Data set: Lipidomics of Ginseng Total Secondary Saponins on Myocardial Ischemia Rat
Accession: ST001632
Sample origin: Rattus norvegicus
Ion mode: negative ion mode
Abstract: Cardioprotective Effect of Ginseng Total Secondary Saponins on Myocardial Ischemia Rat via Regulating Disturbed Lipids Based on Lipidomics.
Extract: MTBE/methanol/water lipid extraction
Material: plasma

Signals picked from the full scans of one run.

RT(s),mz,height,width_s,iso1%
210,949.673,7.3e3,5,68
262,724.507,2.0e3,13,-
265,837.590,1.8e3,12,-
304,453.286,1.9e3,10,-
340,453.285,2.8e3,4,-
341,949.673,2.1e3,14,-
342,853.577,2.7e3,5,-
343,740.493,4.2e3,7,-
343,826.558,1.6e3,13,-
345,713.475,2.2e3,7,-
370,660.168,7.0e3,14,36
391,724.506,3.6e3,12,-
391,949.674,2.0e3,10,-
413,949.672,2.3e3,4,-
421,580.288,2.9e3,8,-
437,539.310,4.1e3,9,-
437,556.326,2.5e3,4,-
438,478.295,5.5e3,9,-
438,1031.636,4.8e3,7,-
438,528.287,2.8e3,10,-
439,555.306,4.8e3,8,-
441,619.290,6.3e3,7,-
443,540.323,1.1e3,7,-
447,830.503,4.5e3,7,-
447,854.502,2.8e3,9,-
448,564.301,1.2e3,7,-
449,594.303,4.6e3,9,43
449,586.315,1.9e3,10,-
449,526.305,1.8e3,5,-
450,1045.652,5.4e3,8,58
451,1069.651,6.6e3,7,64
451,855.585,2.1e3,11,-
451,1058.654,1.2e3,5,-
454,629.321,3.2e3,7,-
454,904.576,2.3e3,35,-
454,949.673,1.9e3,10,-
454,504.302,1.4e3,22,-
455,854.582,6.7e3,21,-
456,791.491,5.7e3,17,41
456,552.310,5.3e3,10,-
456,602.302,3.3e3,8,-
456,740.475,8.9e2,8,-
458,694.289,3.6e3,14,44
458,565.312,1.6e3,4,-
458,588.145,1.1e3,11,-
459,1151.654,6.7e3,6,42
459,556.300,2.3e3,6,-
459,1107.578,1.5e3,5,-
459,587.931,1.2e3,10,-
460,1097.636,3.0e3,13,91
460,608.357,2.9e3,10,-
460,610.418,2.7e3,10,-
460,1199.653,2.6e3,5,-
460,1100.657,2.3e3,10,-
460,588.011,1.2e3,15,104
460,588.724,1.1e3,6,-
461,1175.654,6.9e3,9,43
461,1121.635,2.8e3,5,-
461,1124.656,2.3e3,11,-
461,588.611,9.1e2,5,-
462,718.289,5.0e3,11,-
462,1131.623,4.0e3,10,39
462,588.102,1.9e3,11,97
462,588.046,1.4e3,5,98
462,588.595,9.6e2,6,-
462,588.093,8.1e2,6,-
463,724.306,3.1e3,9,-
463,589.511,8.0e2,6,-
464,1019.613,6.9e3,5,38
464,862.562,4.2e3,9,66
464,829.559,2.8e3,20,-
464,672.293,2.0e3,15,-
465,600.390,5.3e3,37,-
465,838.561,3.4e3,12,-
465,1043.613,2.6e3,9,-
467,995.614,4.8e3,7,-
468,500.279,6.0e3,7,-
469,854.582,6.6e3,16,-
469,742.500,2.4e3,40,-
469,564.311,1.7e3,8,-
470,792.577,2.7e3,5,-
470,740.472,9.9e2,7,-
471,828.570,1.6e3,9,-
472,828.555,5.5e3,34,-
472,610.325,2.5e3,24,-
472,592.293,2.5e3,7,-
472,952.571,2.3e3,8,-
472,928.571,2.2e3,5,-
472,541.314,1.9e3,24,-
473,676.306,4.8e3,14,-
473,627.409,3.6e3,19,-
473,625.309,2.9e3,11,-
473,541.364,1.0e3,5,-
474,1110.686,2.6e3,8,-
474,480.303,2.5e3,11,-
474,541.306,1.0e3,12,-
475,855.585,2.1e3,12,-
476,598.290,4.4e3,13,-
477,716.475,4.7e3,40,-
477,579.342,1.4e3,17,-
479,584.357,4.7e3,16,-
479,624.293,3.9e3,24,-
479,550.352,2.9e3,5,-
479,601.394,1.9e3,12,-
480,939.666,3.6e3,4,-
480,1036.531,1.0e3,9,-
481,1165.625,1.5e3,11,-
481,1036.490,1.4e3,8,-
481,1036.848,1.1e3,7,-
482,531.306,3.9e3,16,-
482,532.299,3.8e3,8,-
482,1035.462,1.8e3,6,154
482,540.061,1.6e3,6,-
483,1035.746,2.9e3,11,65
483,1035.526,2.7e3,9,-
483,677.497,2.4e3,13,-
483,1093.623,1.9e3,9,-
483,1035.825,1.8e3,11,87
483,539.982,1.6e3,10,88
483,540.030,1.6e3,6,-
483,540.630,1.5e3,9,-
483,1035.424,1.4e3,10,203
483,540.104,1.3e3,12,137
483,1035.954,1.2e3,5,-
483,540.097,1.1e3,10,-
484,1035.448,1.7e3,11,156
484,1035.348,1.5e3,12,146
484,540.655,1.2e3,8,-
484,1035.229,1.1e3,11,222
484,540.004,1.1e3,11,-
484,540.054,8.0e2,11,-
485,1026.639,4.7e3,15,67
485,1036.722,2.6e3,12,-
485,517.841,2.6e3,13,-
485,838.595,2.0e3,21,-
485,541.368,2.0e3,14,-
485,517.823,1.8e3,12,-
485,540.597,1.5e3,5,-
485,1036.512,1.4e3,10,-
485,540.145,1.1e3,7,120
485,540.072,1.0e3,4,-
486,610.418,3.6e3,12,-
486,540.237,2.7e3,10,51
486,540.223,2.3e3,9,-
486,540.134,2.0e3,7,94
486,540.179,2.0e3,7,-
486,540.161,1.8e3,9,70
486,540.202,1.8e3,9,55
486,540.665,1.3e3,6,-
486,1035.408,1.2e3,6,-
486,1035.363,1.2e3,5,180
486,540.091,1.2e3,10,98
487,541.349,2.6e3,13,-
487,541.345,2.4e3,16,-
487,540.449,1.8e3,9,-
487,540.172,1.7e3,22,67
487,541.364,1.5e3,17,-
487,541.389,1.4e3,16,-
487,540.560,1.1e3,17,-
488,670.289,5.5e3,28,39
489,452.279,6.4e3,8,-
489,829.559,2.9e3,21,-
489,540.608,1.0e3,12,-
490,600.390,5.1e3,24,27
490,598.290,3.3e3,7,-
490,1129.669,2.9e3,9,-
490,608.307,2.6e3,9,-
490,625.308,2.5e3,7,-
491,676.306,4.0e3,9,-
493,973.630,2.8e3,7,-
493,658.334,2.7e3,8,-
493,480.303,2.2e3,5,-
494,742.501,3.7e3,19,-
496,589.334,1.7e3,9,-
497,949.674,2.3e3,7,-
498,791.491,5.5e3,21,-
498,627.409,4.3e3,21,-
498,904.576,2.5e3,14,-
498,602.387,2.0e3,23,-
498,566.207,1.5e3,8,-
498,566.045,1.1e3,9,-
499,650.308,3.2e3,13,-
499,1111.698,2.2e3,4,-
500,854.582,6.5e3,34,20
500,702.322,5.4e3,14,-
500,828.555,5.1e3,22,-
500,610.373,3.7e3,8,-
500,506.318,3.6e3,12,-
500,580.362,2.6e3,8,-
500,566.121,1.1e3,9,-
500,566.612,8.5e2,10,-
501,696.305,7.1e3,9,-
501,1155.687,7.0e3,7,-
501,1104.689,4.9e3,7,64
501,558.315,4.3e3,10,-
501,651.325,3.9e3,12,-
501,624.306,3.5e3,13,-
501,1077.670,3.5e3,9,73
501,566.648,1.2e3,8,-
502,566.320,5.8e3,10,30
